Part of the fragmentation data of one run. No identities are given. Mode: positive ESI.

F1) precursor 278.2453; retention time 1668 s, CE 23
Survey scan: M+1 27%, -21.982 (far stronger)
89.109: 0.235
125.018: 0.248
129.982: 0.235
149.023: 0.277
196.971: 0.244
239.020: 0.249
278.246: 1.000

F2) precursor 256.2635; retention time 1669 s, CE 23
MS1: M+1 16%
256.263: 1.000

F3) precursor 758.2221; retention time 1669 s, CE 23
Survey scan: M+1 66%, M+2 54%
80.948: 0.040
112.085: 0.031
149.045: 0.107
167.056: 0.076
184.074: 0.083
202.224: 0.037
221.085: 0.123
225.043: 0.085
239.095: 0.188
281.051: 0.368
295.104: 0.063
299.062: 1.000
313.115: 0.039
341.019: 0.119
355.070: 0.485
359.028: 0.356
415.036: 0.460
416.035: 0.053
429.088: 0.571
503.107: 0.521
504.110: 0.048
585.326: 0.041
758.221: 0.060

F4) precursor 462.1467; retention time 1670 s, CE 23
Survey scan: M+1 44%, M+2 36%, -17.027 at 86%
62.977: 1.000
82.907: 0.848
138.055: 0.967
276.064: 0.954

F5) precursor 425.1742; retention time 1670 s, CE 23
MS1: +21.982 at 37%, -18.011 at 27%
85.948: 0.109
163.937: 0.110
247.791: 0.135
425.174: 1.000

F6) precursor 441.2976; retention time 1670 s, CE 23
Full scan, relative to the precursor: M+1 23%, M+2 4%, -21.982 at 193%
61.890: 0.014
94.975: 0.015
95.000: 0.015
105.143: 0.014
111.984: 0.014
131.988: 0.014
174.097: 0.015
192.154: 0.014
217.137: 0.015
267.844: 0.017
441.297: 1.000

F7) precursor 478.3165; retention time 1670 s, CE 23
51.913: 0.723
88.927: 0.834
94.129: 0.873
98.005: 0.791
109.091: 0.817
119.900: 0.943
132.871: 0.792
430.054: 1.000
449.660: 0.805
470.367: 0.989

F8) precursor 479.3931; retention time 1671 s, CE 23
53.961: 0.923
65.015: 0.867
105.980: 1.000
123.972: 0.917
240.889: 0.803
444.104: 0.952

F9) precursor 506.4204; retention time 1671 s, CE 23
78.961: 0.895
99.860: 0.812
120.995: 0.765
195.169: 0.756
218.859: 0.753
307.096: 0.749
342.020: 0.893
383.011: 0.780
405.067: 1.000
450.541: 0.982
454.554: 0.808
458.465: 0.803

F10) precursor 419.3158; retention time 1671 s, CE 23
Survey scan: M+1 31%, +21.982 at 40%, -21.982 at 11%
71.896: 0.887
78.877: 0.903
185.165: 0.725
208.805: 1.000
383.926: 0.827

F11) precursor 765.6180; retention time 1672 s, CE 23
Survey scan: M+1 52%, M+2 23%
95.077: 0.161
184.073: 1.000
203.165: 0.141
558.702: 0.147
765.620: 0.275

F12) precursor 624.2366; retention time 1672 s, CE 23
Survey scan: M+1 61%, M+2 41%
236.906: 0.489
295.104: 1.000
388.014: 0.518
435.291: 0.527
604.346: 0.589

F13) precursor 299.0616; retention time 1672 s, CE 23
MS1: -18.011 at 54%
69.878: 0.320
224.827: 0.417
225.128: 0.947
299.062: 1.000

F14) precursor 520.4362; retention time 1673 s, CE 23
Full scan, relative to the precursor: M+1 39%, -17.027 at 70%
149.872: 0.522
202.089: 1.000
349.923: 0.526
357.832: 0.578

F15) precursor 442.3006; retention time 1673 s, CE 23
74.921: 0.065
143.072: 0.075
206.097: 0.068
365.987: 0.065
442.301: 1.000

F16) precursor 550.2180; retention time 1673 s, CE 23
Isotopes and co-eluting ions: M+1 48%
65.245: 0.973
83.552: 1.000
240.479: 0.997

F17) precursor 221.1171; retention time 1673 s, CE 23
51.917: 0.073
90.977: 0.176
104.005: 0.078
195.812: 0.067
221.117: 1.000

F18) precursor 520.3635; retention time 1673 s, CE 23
63.890: 0.831
89.020: 0.805
90.058: 1.000
159.864: 0.842
230.245: 0.909
335.728: 0.977
451.381: 0.878

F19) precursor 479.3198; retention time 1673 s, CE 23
83.903: 0.868
116.030: 0.744
133.026: 1.000
138.849: 0.828
183.787: 0.838
296.090: 0.859

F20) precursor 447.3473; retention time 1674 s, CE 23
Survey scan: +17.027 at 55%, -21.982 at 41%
70.980: 0.267
107.954: 0.289
409.163: 0.258
429.146: 1.000
431.731: 0.318

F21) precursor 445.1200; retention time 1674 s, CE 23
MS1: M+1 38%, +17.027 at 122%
57.938: 0.209
121.104: 0.235
356.398: 0.226
359.029: 1.000
390.202: 0.248

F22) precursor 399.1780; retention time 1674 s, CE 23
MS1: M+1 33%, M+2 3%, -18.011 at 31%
78.033: 0.010
112.961: 0.010
314.068: 0.010
348.987: 0.011
399.178: 1.000

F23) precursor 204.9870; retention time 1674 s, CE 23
93.940: 0.104
144.936: 0.129
204.987: 1.000

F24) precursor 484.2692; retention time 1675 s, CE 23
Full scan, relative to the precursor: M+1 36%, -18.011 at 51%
60.972: 0.210
68.880: 0.216
98.134: 0.208
262.031: 0.233
467.356: 0.241
484.275: 1.000

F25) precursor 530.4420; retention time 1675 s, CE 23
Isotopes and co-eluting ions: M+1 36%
58.039: 0.857
62.133: 0.848
66.705: 0.756
69.243: 0.811
70.190: 0.773
80.195: 0.792
131.990: 0.799
180.751: 0.859
190.965: 0.909
260.547: 1.000

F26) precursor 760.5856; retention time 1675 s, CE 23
88.978: 0.085
135.821: 0.094
149.045: 0.136
184.073: 0.581
221.085: 0.185
239.095: 0.155
241.089: 0.088
281.052: 0.344
282.052: 0.171
295.104: 0.115
299.062: 1.000
300.062: 0.413
301.059: 0.426
355.070: 0.271
356.070: 0.187
357.068: 0.254
359.029: 0.189
360.031: 0.178
361.027: 0.282
415.038: 0.181
416.038: 0.259
417.035: 0.304
418.038: 0.090
429.089: 0.245
430.091: 0.262
431.086: 0.446
503.106: 0.138
504.108: 0.133
505.107: 0.445
506.107: 0.096
575.500: 0.093
742.834: 0.090

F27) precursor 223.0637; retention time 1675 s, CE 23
122.847: 0.179
211.839: 0.167
223.064: 1.000

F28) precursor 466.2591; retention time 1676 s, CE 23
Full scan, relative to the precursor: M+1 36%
51.322: 0.746
55.802: 0.832
56.617: 0.811
57.124: 0.820
71.321: 0.714
71.577: 0.701
73.162: 0.853
74.389: 0.833
79.657: 0.744
90.647: 0.791
122.177: 0.760
123.679: 0.707
146.347: 1.000
190.919: 0.743
399.131: 0.826
412.549: 0.863

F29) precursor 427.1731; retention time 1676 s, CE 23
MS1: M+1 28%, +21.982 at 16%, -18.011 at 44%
87.123: 0.075
90.874: 0.077
112.113: 0.073
143.145: 0.075
201.909: 0.086
329.042: 0.075
427.172: 1.000

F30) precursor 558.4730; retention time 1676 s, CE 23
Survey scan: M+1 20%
63.915: 1.000
90.871: 0.833
128.167: 0.835
129.057: 0.750
197.979: 0.815
287.181: 0.857
405.972: 0.893

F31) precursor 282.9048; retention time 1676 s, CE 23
95.039: 1.000
148.964: 0.741
249.785: 0.992

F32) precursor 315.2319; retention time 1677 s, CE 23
54.535: 0.763
59.961: 0.849
68.172: 1.000
176.962: 0.844
284.706: 0.963

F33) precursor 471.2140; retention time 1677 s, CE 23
65.097: 0.162
69.075: 0.149
81.880: 0.162
124.021: 0.174
141.077: 0.147
175.823: 0.152
176.126: 0.154
471.213: 1.000

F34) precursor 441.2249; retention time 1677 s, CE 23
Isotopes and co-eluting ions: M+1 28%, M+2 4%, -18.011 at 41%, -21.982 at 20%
104.113: 0.023
236.213: 0.026
288.715: 0.021
300.699: 0.024
438.701: 0.022
441.224: 1.000

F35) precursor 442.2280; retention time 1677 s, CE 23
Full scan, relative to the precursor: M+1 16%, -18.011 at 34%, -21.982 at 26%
202.088: 0.129
442.227: 1.000

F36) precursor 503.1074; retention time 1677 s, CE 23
103.053: 0.273
139.982: 0.283
167.056: 0.335
237.231: 0.317
248.140: 0.220
281.050: 0.372
299.061: 1.000
368.162: 0.255
378.771: 0.257
415.038: 0.585

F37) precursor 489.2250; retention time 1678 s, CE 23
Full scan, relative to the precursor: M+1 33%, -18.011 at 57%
83.076: 0.047
104.949: 0.050
143.826: 0.044
437.762: 0.051
489.225: 1.000

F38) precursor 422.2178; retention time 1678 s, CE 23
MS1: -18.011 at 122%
52.214: 0.815
59.692: 0.967
65.169: 0.888
67.666: 0.892
71.241: 0.802
86.402: 0.921
87.383: 0.783
160.966: 1.000
161.447: 0.958

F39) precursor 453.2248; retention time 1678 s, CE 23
118.054: 0.136
127.891: 0.144
252.943: 0.151
453.224: 1.000

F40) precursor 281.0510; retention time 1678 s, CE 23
98.039: 0.480
108.100: 0.426
199.047: 0.407
217.877: 0.417
281.051: 1.000

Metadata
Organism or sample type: Homo sapiens
MS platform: Thermo Orbitrap Exploris 240
Study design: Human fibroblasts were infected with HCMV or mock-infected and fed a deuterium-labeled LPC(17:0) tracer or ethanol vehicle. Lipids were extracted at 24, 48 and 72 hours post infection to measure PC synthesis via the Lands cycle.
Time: 72 hours post infection
Treatment: HCMV infection (TB40/E-GFP)
Strain: HFF-hTERT fibroblasts
Material: cultured fibroblast cells
Sample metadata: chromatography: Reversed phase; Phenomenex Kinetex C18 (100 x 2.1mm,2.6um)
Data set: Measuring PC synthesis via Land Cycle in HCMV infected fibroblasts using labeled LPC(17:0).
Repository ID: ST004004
